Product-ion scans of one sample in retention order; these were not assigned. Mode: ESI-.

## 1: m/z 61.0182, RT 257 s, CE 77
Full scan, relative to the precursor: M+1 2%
1) 61.018 , 100

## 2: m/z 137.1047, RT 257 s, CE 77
1) 137.105 , 100
2) 90.096 , 1
3) 59.014 , 1

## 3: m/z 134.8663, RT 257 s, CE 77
1) 134.866 , 100
2) 99.926 , 13
3) 83.256 , 4
4) 74.791 , 4
5) 41.648 , 4
6) 52.650 , 4
7) 42.685 , 3
8) 46.825 , 3
9) 45.812 , 3

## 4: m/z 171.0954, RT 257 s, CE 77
1) 154.069 , 100
2) 144.177 , 73
3) 73.013 , 71

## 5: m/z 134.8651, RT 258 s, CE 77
1) 134.866 , 100
2) 99.926 , 8

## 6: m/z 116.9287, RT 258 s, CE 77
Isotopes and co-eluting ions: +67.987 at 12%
1) 116.929 , 100
2) 99.926 , 32

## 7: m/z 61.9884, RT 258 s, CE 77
1) 61.988 , 100
2) 45.994 , 7

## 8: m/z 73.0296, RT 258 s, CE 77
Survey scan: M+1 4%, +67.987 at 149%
1) 73.030 , 100

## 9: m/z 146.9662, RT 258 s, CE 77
1) 61.988 , 100
2) 71.050 , 4
3) 45.994 , 3

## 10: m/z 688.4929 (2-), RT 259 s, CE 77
1) 253.217 , 100
2) 255.233 , 42
3) 281.248 , 9
4) 1325.096 , 7
5) 174.406 , 7
6) 497.475 , 7
7) 194.150 , 6
8) 167.189 , 5

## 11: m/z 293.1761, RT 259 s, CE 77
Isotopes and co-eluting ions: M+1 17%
1) 221.155 , 100
2) 236.106 , 69
3) 220.147 , 46
4) 71.014 , 6
5) 192.116 , 5
6) 293.179 , 5
7) 274.882 , 5
8) 193.160 , 3
9) 148.055 , 3
10) 68.949 , 2

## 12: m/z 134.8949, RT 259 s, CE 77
1) 134.895 , 100
2) 99.926 , 12
3) 119.644 , 6
4) 49.546 , 5
5) 56.783 , 5
6) 54.468 , 5
7) 128.357 , 5
8) 106.284 , 5

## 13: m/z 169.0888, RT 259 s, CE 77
1) 152.062 , 100
2) 169.089 , 84
3) 114.809 , 60
4) 103.002 , 51
5) 40.745 , 50
6) 56.607 , 50
7) 93.701 , 49
8) 48.837 , 48
9) 81.425 , 46
10) 82.485 , 46
11) 81.417 , 46
12) 45.822 , 42

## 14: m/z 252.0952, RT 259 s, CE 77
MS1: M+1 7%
1) 170.092 , 100
2) 153.065 , 29
3) 215.195 , 16
4) 103.196 , 15
5) 147.738 , 14
6) 153.775 , 14

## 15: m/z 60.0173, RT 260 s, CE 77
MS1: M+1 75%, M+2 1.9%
1) 60.017 , 100

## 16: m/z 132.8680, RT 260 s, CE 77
1) 132.868 , 100
2) 65.015 , 4
3) 43.931 , 3
4) 42.004 , 3

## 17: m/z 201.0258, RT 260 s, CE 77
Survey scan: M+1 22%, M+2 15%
1) 59.014 , 100
2) 62.395 , 12
3) 52.530 , 12
4) 123.449 , 10

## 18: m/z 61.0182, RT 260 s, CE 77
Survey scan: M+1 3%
1) 61.018 , 100

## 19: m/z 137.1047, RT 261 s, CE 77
1) 137.105 , 100
2) 94.981 , 1
3) 90.096 , 1
4) 54.040 , 1

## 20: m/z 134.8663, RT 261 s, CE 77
1) 134.866 , 100
2) 99.926 , 8
3) 47.930 , 3

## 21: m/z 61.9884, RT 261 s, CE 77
1) 61.988 , 100
2) 45.994 , 6

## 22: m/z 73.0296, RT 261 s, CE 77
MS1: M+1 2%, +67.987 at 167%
1) 73.030 , 100

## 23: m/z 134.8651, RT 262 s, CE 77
1) 134.866 , 100
2) 99.926 , 6
3) 95.855 , 3

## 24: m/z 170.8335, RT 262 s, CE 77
1) 170.834 , 100
2) 154.069 , 67
3) 155.699 , 64
4) 63.705 , 63
5) 42.075 , 56
6) 52.162 , 53

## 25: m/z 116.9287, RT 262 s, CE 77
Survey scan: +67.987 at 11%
1) 116.929 , 100
2) 99.926 , 40
3) 70.811 , 6
4) 79.482 , 6
5) 76.479 , 6
6) 98.174 , 6
7) 45.636 , 6
8) 110.525 , 6
9) 55.707 , 6

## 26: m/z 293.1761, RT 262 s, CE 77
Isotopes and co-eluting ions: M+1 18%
1) 221.155 , 100
2) 236.106 , 67
3) 220.147 , 51
4) 192.117 , 8
5) 71.014 , 6
6) 274.881 , 5
7) 236.134 , 4
8) 193.159 , 3
9) 279.197 , 2
10) 96.960 , 2
11) 261.099 , 2

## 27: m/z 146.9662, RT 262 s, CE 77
1) 61.988 , 100
2) 45.994 , 4
3) 71.050 , 3

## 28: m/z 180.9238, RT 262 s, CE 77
1) 83.025 , 100
2) 107.172 , 29
3) 46.406 , 29
4) 49.770 , 28
5) 69.240 , 27
6) 100.066 , 27
7) 170.237 , 26
8) 65.849 , 25
9) 59.547 , 25
10) 130.001 , 24

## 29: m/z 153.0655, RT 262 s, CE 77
1) 130.968 , 100
2) 53.612 , 95

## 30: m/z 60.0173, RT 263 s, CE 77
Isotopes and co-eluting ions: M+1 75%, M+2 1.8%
1) 60.017 , 100

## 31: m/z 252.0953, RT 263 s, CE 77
1) 170.093 , 100
2) 153.066 , 47
3) 95.258 , 18
4) 51.055 , 17

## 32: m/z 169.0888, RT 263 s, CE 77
1) 152.062 , 100
2) 81.994 , 52
3) 127.048 , 52
4) 112.045 , 50

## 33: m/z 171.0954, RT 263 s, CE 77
1) 154.068 , 100
2) 55.027 , 36

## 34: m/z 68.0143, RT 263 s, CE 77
1) 68.014 , 100
2) 50.004 , 55

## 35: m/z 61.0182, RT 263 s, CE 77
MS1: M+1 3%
1) 61.018 , 100

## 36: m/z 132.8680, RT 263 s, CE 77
1) 132.868 , 100
2) 65.014 , 5
3) 71.196 , 4
4) 56.070 , 3
5) 60.872 , 3
6) 50.083 , 3

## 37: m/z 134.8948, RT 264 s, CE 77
1) 134.895 , 100
2) 99.926 , 11
3) 48.451 , 7
4) 64.438 , 6
5) 98.761 , 6
6) 49.344 , 6
7) 85.711 , 6

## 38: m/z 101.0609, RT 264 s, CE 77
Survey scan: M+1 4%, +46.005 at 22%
1) 101.061 , 100
2) 57.452 , 13

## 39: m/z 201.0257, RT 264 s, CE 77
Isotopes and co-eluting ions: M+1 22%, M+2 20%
1) 59.014 , 100
2) 45.663 , 11
3) 98.776 , 10
4) 81.596 , 10
5) 111.166 , 10
6) 74.548 , 9
7) 105.770 , 9

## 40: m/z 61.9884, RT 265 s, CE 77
1) 61.989 , 100
2) 45.994 , 7

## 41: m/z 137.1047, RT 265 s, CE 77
1) 137.105 , 100
2) 90.096 , 2
3) 53.060 , 1

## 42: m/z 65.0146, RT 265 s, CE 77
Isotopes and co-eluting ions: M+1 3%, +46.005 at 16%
1) 65.015 , 100
2) 64.007 , 5

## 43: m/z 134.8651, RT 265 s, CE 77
1) 134.866 , 100
2) 99.926 , 5
3) 87.002 , 3
4) 58.986 , 3
5) 43.019 , 2

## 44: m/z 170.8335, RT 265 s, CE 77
1) 170.835 , 100
2) 154.070 , 95
3) 61.914 , 53

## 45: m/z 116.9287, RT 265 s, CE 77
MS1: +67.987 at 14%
1) 116.929 , 100
2) 99.926 , 42
3) 41.046 , 8
4) 59.014 , 7

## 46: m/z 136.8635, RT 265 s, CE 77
1) 136.863 , 100
2) 51.927 , 10

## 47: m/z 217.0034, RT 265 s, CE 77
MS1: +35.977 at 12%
1) 59.014 , 100
2) 79.958 , 58
3) 174.993 , 33
4) 59.011 , 20

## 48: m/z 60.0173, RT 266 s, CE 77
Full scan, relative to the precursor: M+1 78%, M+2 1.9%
1) 60.017 , 100

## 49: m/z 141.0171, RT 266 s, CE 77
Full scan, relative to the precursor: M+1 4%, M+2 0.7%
1) 59.014 , 100

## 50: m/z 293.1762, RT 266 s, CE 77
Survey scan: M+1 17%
1) 221.155 , 100
2) 236.106 , 64
3) 220.147 , 56
4) 192.116 , 11
5) 71.014 , 7
6) 293.178 , 6
7) 274.880 , 3
8) 193.160 , 3
9) 142.005 , 3
10) 83.972 , 3

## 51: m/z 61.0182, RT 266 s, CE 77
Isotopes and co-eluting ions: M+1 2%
1) 61.018 , 100

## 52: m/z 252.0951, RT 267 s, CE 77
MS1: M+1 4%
1) 170.092 , 100
2) 153.066 , 55
3) 77.701 , 16
4) 69.306 , 16
5) 80.589 , 15

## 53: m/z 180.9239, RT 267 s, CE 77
1) 83.025 , 100
2) 170.964 , 30
3) 48.745 , 24
4) 55.879 , 23
5) 92.281 , 23

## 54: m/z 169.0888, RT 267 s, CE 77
1) 72.009 , 100
2) 169.088 , 92
3) 152.062 , 90
4) 123.450 , 71
5) 68.179 , 70

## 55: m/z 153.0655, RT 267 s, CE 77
1) 97.162 , 100
2) 63.441 , 99
3) 50.234 , 94
4) 87.903 , 92
5) 63.603 , 87

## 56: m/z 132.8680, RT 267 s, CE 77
1) 132.868 , 100
2) 65.015 , 3
3) 107.944 , 3
4) 48.054 , 3

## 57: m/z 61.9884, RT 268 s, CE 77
1) 61.989 , 100
2) 45.994 , 6

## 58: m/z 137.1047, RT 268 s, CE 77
1) 137.105 , 100
2) 93.035 , 1
3) 88.910 , 1

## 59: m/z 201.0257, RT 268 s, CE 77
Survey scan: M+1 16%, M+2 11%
1) 59.014 , 100
2) 90.676 , 9
3) 132.689 , 9
4) 174.621 , 9
5) 68.523 , 9

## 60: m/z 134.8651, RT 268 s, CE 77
1) 134.866 , 100
2) 99.926 , 4
3) 99.963 , 3

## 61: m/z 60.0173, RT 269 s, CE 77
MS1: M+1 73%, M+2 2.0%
1) 60.017 , 100

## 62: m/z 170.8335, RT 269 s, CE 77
1) 170.834 , 100
2) 154.069 , 76
3) 154.845 , 50

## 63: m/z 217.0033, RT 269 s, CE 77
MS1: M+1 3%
1) 59.014 , 100
2) 174.993 , 36
3) 79.958 , 21
4) 65.696 , 14
5) 103.385 , 14
6) 56.614 , 13

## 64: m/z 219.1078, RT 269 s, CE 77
1) 137.105 , 100
2) 135.944 , 14
3) 58.599 , 13
4) 82.023 , 13

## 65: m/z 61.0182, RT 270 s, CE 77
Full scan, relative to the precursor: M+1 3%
1) 61.018 , 100

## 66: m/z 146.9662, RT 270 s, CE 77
1) 61.988 , 100
2) 45.994 , 5
3) 71.050 , 2

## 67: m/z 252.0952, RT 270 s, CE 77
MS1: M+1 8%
1) 170.093 , 100
2) 153.066 , 50
3) 151.689 , 23
4) 196.612 , 19
5) 111.536 , 18
6) 78.751 , 18

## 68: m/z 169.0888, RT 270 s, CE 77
1) 152.062 , 100
2) 72.009 , 66
3) 169.088 , 60
4) 51.938 , 49

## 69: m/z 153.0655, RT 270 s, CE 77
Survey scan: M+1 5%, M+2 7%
1) 45.027 , 100
2) 78.950 , 98
3) 153.066 , 92
4) 61.930 , 90

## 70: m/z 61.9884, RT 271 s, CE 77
1) 61.989 , 100
2) 45.994 , 6

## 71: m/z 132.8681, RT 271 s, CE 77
1) 132.868 , 100
2) 72.745 , 3
3) 82.186 , 3
4) 84.487 , 3
5) 44.918 , 3
6) 85.612 , 3
7) 109.017 , 3

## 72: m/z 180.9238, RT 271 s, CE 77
1) 83.025 , 100
2) 135.872 , 23
3) 98.537 , 20
4) 90.818 , 20
5) 57.518 , 20
6) 55.251 , 19
7) 89.247 , 18

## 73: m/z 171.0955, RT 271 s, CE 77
1) 48.947 , 100
2) 154.068 , 94

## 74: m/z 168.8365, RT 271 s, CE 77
1) 152.062 , 100
2) 168.837 , 57
3) 72.075 , 37
4) 159.925 , 35

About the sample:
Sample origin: Escherichia coli
Instrument: Thermo Orbitrap Exploris 240
Preparation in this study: Cells quenched, chloroform/methanol/water extraction with freeze-thaw, methanol precipitation, HILIC (Z-HILIC) Vanquish UHPLC on Orbitrap Exploris 240, positive and negative ESI, data-dependent MS/MS.
This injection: material: bacterial cell pellet; strain: clinical isolate; time: 4 h; dose: 4x MIC
Study: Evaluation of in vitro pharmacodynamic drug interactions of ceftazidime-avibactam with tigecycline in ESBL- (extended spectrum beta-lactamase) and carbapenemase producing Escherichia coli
